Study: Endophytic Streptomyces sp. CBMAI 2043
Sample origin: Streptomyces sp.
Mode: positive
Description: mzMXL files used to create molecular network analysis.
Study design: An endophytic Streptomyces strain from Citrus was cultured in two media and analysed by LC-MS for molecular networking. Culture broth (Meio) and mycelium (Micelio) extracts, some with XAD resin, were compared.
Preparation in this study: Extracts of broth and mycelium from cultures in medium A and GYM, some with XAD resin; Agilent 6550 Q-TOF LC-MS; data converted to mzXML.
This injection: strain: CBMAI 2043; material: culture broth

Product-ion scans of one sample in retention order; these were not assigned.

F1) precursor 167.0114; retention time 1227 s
128.0262[1.000]|92.0499[0.532]|93.0577[0.135]|130.0240[0.117]|65.0376[0.108]|129.0293[0.088]

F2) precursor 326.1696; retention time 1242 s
326.1731[1.000]|210.1206[0.096]|218.8639[0.062]|165.0996[0.058]|259.0806[0.056]|264.8711[0.056]|123.1143[0.052]|199.0042[0.045]|207.1001[0.042]|204.8884[0.041]

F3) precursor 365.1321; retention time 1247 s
365.1366[1.000]|269.0741[0.208]|166.0874[0.202]|326.1725[0.195]|237.1116[0.193]|243.0943[0.144]|60.0430[0.119]|239.0898[0.096]|99.0430[0.089]|321.1662[0.083]

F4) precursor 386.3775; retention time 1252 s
386.3810[1.000]|75.0260[0.474]|120.0834[0.093]|89.0596[0.082]|102.0731[0.079]|104.0530[0.041]|103.0754[0.037]|122.0622[0.035]|118.0697[0.029]|133.0887[0.024]

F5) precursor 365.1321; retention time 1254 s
365.1356[1.000]|326.1729[0.221]|185.0376[0.074]|267.1319[0.072]|244.1030[0.061]|97.1022[0.058]|221.8905[0.054]|239.0352[0.051]|155.0445[0.051]|278.2047[0.045]

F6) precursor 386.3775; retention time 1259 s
386.3812[1.000]|75.0256[0.460]|89.0609[0.045]|104.0529[0.042]|116.0892[0.039]|76.0275[0.039]|120.0828[0.038]|102.0745[0.031]|77.0046[0.029]|347.1826[0.020]

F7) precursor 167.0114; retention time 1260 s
128.0265[1.000]|92.0496[0.339]|93.0562[0.107]|129.0290[0.089]|130.0241[0.065]|84.9594[0.051]

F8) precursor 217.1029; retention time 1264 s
217.1059[1.000]|203.1423[0.206]|96.9617[0.172]|107.0843[0.134]|205.1208[0.098]|67.0534[0.088]|148.1098[0.088]|69.0695[0.081]|199.1464[0.069]|123.0877[0.067]

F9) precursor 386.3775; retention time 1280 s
386.3810[1.000]|75.0257[0.383]|120.0841[0.115]|102.0727[0.107]|369.3729[0.033]|76.0273[0.026]|104.0519[0.026]|210.1469[0.026]|368.3712[0.025]|370.3503[0.025]

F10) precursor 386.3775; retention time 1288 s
386.3819[1.000]|75.0260[0.346]|120.0833[0.082]|104.0524[0.078]|76.0278[0.059]|102.0732[0.048]|239.0957[0.026]|77.0052[0.025]|107.9666[0.022]|175.9503[0.022]

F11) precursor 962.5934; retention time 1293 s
962.6038[1.000]|234.1320[0.023]|637.3992[0.022]|934.6172[0.018]|722.1352[0.015]|587.1970[0.014]|857.9346[0.011]|897.6945[0.011]|827.1311[0.010]|266.0823[0.010]

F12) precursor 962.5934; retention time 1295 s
962.6042[1.000]|934.6141[0.015]|766.9495[0.011]|324.9878[0.009]|916.4888[0.009]|661.3809[0.008]|935.6121[0.008]|521.2784[0.007]|416.9820[0.007]|950.8253[0.007]

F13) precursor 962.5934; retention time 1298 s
962.6027[1.000]|816.4882[0.017]|934.6074[0.016]|477.0296[0.016]|706.1988[0.015]|391.2728[0.014]|944.5991[0.014]|574.9324[0.011]|73.0652[0.010]|958.8458[0.009]

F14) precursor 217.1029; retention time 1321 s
217.1062[1.000]|205.1221[0.132]|191.0767[0.122]|56.9634[0.120]|204.9322[0.080]|50.0247[0.063]|122.1231[0.057]|91.0547[0.051]|137.0947[0.045]|203.0713[0.044]

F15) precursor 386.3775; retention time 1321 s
386.3819[1.000]|75.0259[0.437]|120.0842[0.155]|93.0360[0.076]|104.0523[0.065]|102.0734[0.046]|116.0878[0.035]|77.0227[0.028]|107.9668[0.023]|76.0249[0.021]

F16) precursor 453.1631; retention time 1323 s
453.1675[1.000]|119.0862[0.038]|341.0408[0.031]|413.1577[0.031]|414.2667[0.026]|219.0194[0.026]|107.9666[0.025]|239.1252[0.023]|373.0971[0.022]|436.3227[0.020]

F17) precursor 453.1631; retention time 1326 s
453.1668[1.000]|372.9929[0.024]|413.1929[0.017]|243.0948[0.010]|57.0680[0.010]|201.1684[0.010]|369.9855[0.010]|372.1635[0.010]|413.3411[0.009]|269.1811[0.009]

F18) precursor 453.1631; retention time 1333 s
453.1684[1.000]|129.1013[0.104]|379.2513[0.088]|80.0741[0.087]|73.0644[0.072]|413.2572[0.065]|437.2544[0.059]|233.1884[0.058]|205.1553[0.052]|361.1755[0.047]

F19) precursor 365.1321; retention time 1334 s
365.1362[1.000]|70.0642[0.121]|354.9235[0.087]|227.1841[0.079]|326.3412[0.071]|193.0307[0.066]|101.0594[0.060]|243.0996[0.056]|195.1011[0.052]|347.1703[0.046]

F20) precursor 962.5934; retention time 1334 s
962.6038[1.000]|760.4806[0.012]|601.2100[0.011]|511.1628[0.010]|934.6041[0.009]

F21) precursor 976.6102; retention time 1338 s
976.6215[1.000]|948.6207[0.006]

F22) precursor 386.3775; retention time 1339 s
386.3810[1.000]|75.0258[0.385]|120.0842[0.073]|104.0526[0.064]|102.0751[0.052]|88.0555[0.041]|122.0622[0.032]|76.0257[0.031]|348.1887[0.020]|89.0417[0.014]

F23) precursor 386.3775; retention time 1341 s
386.3812[1.000]|75.0258[0.441]|120.0832[0.068]|104.0524[0.056]|102.0731[0.055]|118.0669[0.028]|76.0269[0.028]|88.0568[0.025]|77.0055[0.021]|113.0768[0.020]

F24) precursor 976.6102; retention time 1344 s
976.6207[1.000]|680.4152[0.065]|811.3408[0.052]|572.1925[0.046]|751.5785[0.045]|540.1182[0.039]|640.1064[0.036]|779.6375[0.034]|921.5919[0.031]|548.3143[0.028]

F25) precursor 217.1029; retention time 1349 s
217.1055[1.000]|205.1255[0.338]|124.9704[0.274]|130.0876[0.219]|163.0406[0.151]|191.1094[0.141]|96.9620[0.129]|151.1246[0.096]|71.0486[0.088]|136.0874[0.075]

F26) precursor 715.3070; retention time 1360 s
715.3146[1.000]|627.2595[0.039]|413.1796[0.025]|628.2680[0.018]|71.0501[0.012]|414.1773[0.009]|453.1689[0.008]|419.9356[0.006]|325.1248[0.005]|490.0775[0.005]

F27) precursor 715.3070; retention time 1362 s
715.3151[1.000]|627.2615[0.022]|325.1305[0.020]|538.8896[0.020]|71.0485[0.018]|414.1817[0.014]|316.9429[0.013]|364.9957[0.012]|401.1463[0.011]|699.4084[0.009]

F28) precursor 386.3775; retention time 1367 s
386.3811[1.000]|75.0261[0.422]|120.0843[0.076]|102.0732[0.058]|122.0622[0.034]|104.0524[0.031]|108.0476[0.021]|88.0577[0.021]|93.0375[0.020]|77.0059[0.020]

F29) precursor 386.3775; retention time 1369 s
386.3815[1.000]|75.0259[0.348]|102.0739[0.067]|104.0531[0.057]|120.0838[0.040]|76.0249[0.034]|122.0639[0.023]|93.0378[0.022]|89.0593[0.019]|116.0897[0.017]

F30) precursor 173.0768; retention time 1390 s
92.0372[1.000]|132.0306[0.693]|107.0827[0.617]|136.0244[0.607]|93.9671[0.532]|105.0735[0.424]|92.0503[0.411]|58.0722[0.271]|133.0882[0.238]|100.0849[0.102]

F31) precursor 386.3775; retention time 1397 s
386.3816[1.000]|75.0256[0.318]|120.0835[0.070]|102.0732[0.057]|104.0525[0.047]|269.2470[0.021]|368.3705[0.012]|76.0273[0.011]|77.0051[0.010]

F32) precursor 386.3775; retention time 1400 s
386.3813[1.000]|75.0258[0.399]|120.0840[0.068]|102.0733[0.062]|104.0531[0.057]|269.2464[0.022]|72.0808[0.018]|76.0270[0.018]|121.0828[0.015]|89.0408[0.014]

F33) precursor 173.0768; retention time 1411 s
59.0593[1.000]|79.0560[0.294]|132.9039[0.208]|87.0427[0.132]

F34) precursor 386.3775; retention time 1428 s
386.3814[1.000]|75.0258[0.359]|102.0736[0.085]|120.0844[0.084]|104.0525[0.075]|76.0266[0.024]|122.0637[0.020]|61.0104[0.018]|88.0580[0.014]|121.0864[0.011]

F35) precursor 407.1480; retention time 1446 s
266.1401[1.000]|239.1226[0.975]|323.1403[0.969]|366.1361[0.960]|367.1414[0.843]|407.1451[0.797]|142.9393[0.773]|155.0883[0.621]|237.0849[0.615]|199.1296[0.609]

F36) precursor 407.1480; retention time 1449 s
366.1391[1.000]|61.0388[0.303]|348.3112[0.290]|407.1514[0.275]|163.1467[0.234]|350.2436[0.225]|192.1122[0.209]|229.1946[0.200]|318.2433[0.193]|57.0703[0.191]

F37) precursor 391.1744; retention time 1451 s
391.1772[1.000]|149.0240[0.040]|83.0873[0.034]|374.2064[0.032]|175.1115[0.030]|114.1257[0.028]|345.2068[0.025]|376.2551[0.022]|123.9404[0.019]|347.2155[0.019]

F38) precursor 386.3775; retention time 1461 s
386.3816[1.000]|75.0257[0.357]|120.0845[0.075]|104.0524[0.062]|102.0732[0.058]|77.0052[0.023]|76.0263[0.022]|88.0585[0.021]|72.0813[0.017]|93.0371[0.017]

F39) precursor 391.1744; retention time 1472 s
391.1787[1.000]|149.0250[0.119]|337.3273[0.079]|332.2942[0.069]|333.3123[0.064]|135.1154[0.060]|99.0432[0.055]|102.1281[0.054]|336.1870[0.050]|185.0983[0.045]

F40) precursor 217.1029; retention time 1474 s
217.1044[1.000]|97.0652[0.167]|149.0961[0.119]|137.0947[0.087]|205.1207[0.081]|96.0891[0.069]|160.0809[0.068]|129.0999[0.066]|57.0684[0.056]|191.1707[0.039]

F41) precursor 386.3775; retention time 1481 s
386.3824[1.000]|75.0259[0.379]|120.0839[0.077]|102.0737[0.070]|104.0527[0.053]|76.0284[0.024]|122.0632[0.018]|88.0574[0.017]|93.0370[0.014]

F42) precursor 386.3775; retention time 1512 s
386.3822[1.000]|75.0259[0.354]|102.0732[0.074]|120.0844[0.061]|104.0527[0.052]|76.0270[0.020]|77.0229[0.019]|77.0052[0.017]|122.0626[0.017]|116.0890[0.015]

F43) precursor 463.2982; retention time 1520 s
463.3031[1.000]|153.0039[0.034]|268.1558[0.023]|127.0350[0.017]|259.1196[0.016]|260.9024[0.016]|379.2583[0.016]|279.1228[0.013]|167.0193[0.013]|277.0989[0.012]

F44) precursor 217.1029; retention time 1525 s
217.1051[1.000]|119.0862[0.131]|145.1023[0.092]|205.1213[0.087]|139.1054[0.069]|80.9454[0.065]|204.9288[0.063]|163.0408[0.056]|177.0350[0.053]|206.0815[0.039]

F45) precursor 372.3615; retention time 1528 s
75.0258[1.000]|372.3649[0.645]|106.0684[0.230]|90.0352[0.096]|333.1648[0.075]|88.0575[0.072]|354.3570[0.071]|283.2673[0.066]|58.0643[0.065]|76.0251[0.061]

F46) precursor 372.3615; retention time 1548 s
75.0258[1.000]|372.3660[0.610]|88.0573[0.215]|106.0683[0.153]|90.0374[0.070]|92.0508[0.051]|77.0223[0.046]|354.3512[0.038]|298.3441[0.037]|219.0985[0.036]

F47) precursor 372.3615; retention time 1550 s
75.0257[1.000]|372.3656[0.879]|88.0577[0.237]|90.0362[0.197]|106.0687[0.129]|354.3566[0.070]|93.0359[0.067]|74.0407[0.050]|262.1556[0.050]|76.0263[0.046]

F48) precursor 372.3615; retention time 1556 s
75.0259[1.000]|372.3662[0.703]|106.0679[0.324]|88.0583[0.168]|90.0372[0.146]|255.2310[0.091]|76.0275[0.082]|108.0462[0.081]|283.2615[0.077]|74.0428[0.063]

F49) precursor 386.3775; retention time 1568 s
386.3820[1.000]|75.0260[0.348]|102.0731[0.071]|120.0843[0.053]|104.0525[0.047]|76.0274[0.020]|88.0584[0.013]|77.0227[0.011]

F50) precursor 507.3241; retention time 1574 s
507.3296[1.000]|419.2933[0.014]|155.0671[0.014]|239.0155[0.009]|83.0086[0.009]|277.2145[0.009]|466.1229[0.009]|451.2648[0.008]|348.2561[0.007]|397.2730[0.006]

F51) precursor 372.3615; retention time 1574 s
75.0259[1.000]|372.3666[0.655]|106.0684[0.270]|88.0576[0.262]|90.0360[0.103]|77.0233[0.100]|93.0352[0.056]|108.0475[0.045]|333.1695[0.041]|89.0598[0.040]

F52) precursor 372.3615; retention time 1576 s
372.3658[1.000]|75.0258[0.878]|106.0682[0.289]|88.0581[0.198]|90.0367[0.146]|108.0460[0.104]|102.0726[0.074]|76.0261[0.074]|74.0413[0.062]|77.0233[0.058]

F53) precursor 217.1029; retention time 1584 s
217.1038[1.000]|135.0789[0.162]|132.0740[0.127]|203.1447[0.111]|205.1234[0.095]|120.0462[0.093]|143.0797[0.088]|162.1268[0.087]|149.0957[0.083]|54.9035[0.080]

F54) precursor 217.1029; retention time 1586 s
217.1040[1.000]|205.1222[0.092]|203.1436[0.066]|173.1278[0.062]|72.0779[0.047]|177.1285[0.043]|71.9836[0.030]|133.1004[0.028]|124.0750[0.023]|57.0702[0.023]

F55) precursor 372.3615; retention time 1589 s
372.3651[1.000]|75.0262[0.947]|88.0581[0.221]|106.0682[0.197]|102.0729[0.132]|90.9754[0.114]|90.0369[0.092]|76.0261[0.083]|333.1674[0.070]|108.0485[0.062]

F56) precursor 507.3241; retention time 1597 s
507.3290[1.000]|57.0703[0.013]|155.0676[0.009]|334.3072[0.009]|97.0989[0.007]|111.0412[0.007]|385.9589[0.007]|143.1173[0.007]|491.2976[0.006]|453.3672[0.006]

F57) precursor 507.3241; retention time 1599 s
507.3289[1.000]|281.1707[0.009]|419.2720[0.009]|409.1839[0.009]|355.1841[0.008]|239.2007[0.008]|106.9490[0.008]|113.0609[0.007]|89.0602[0.007]|469.3293[0.006]

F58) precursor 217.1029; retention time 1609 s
217.1049[1.000]|159.0792[0.256]|95.0829[0.123]|91.0532[0.119]|111.0458[0.095]|176.0824[0.094]|205.1245[0.089]|162.1149[0.074]|190.1262[0.055]|135.0420[0.043]

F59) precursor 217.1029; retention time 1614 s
217.1052[1.000]|184.1124[0.241]|205.1198[0.165]|135.0785[0.161]|176.1055[0.147]|158.0566[0.117]|203.0694[0.101]|105.0309[0.090]|174.0701[0.083]|149.0958[0.080]

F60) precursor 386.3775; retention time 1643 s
386.3810[1.000]|75.0259[0.417]|120.0847[0.089]|102.0733[0.089]|104.0523[0.068]|93.0353[0.051]|122.0625[0.026]|116.0877[0.023]|76.0252[0.016]
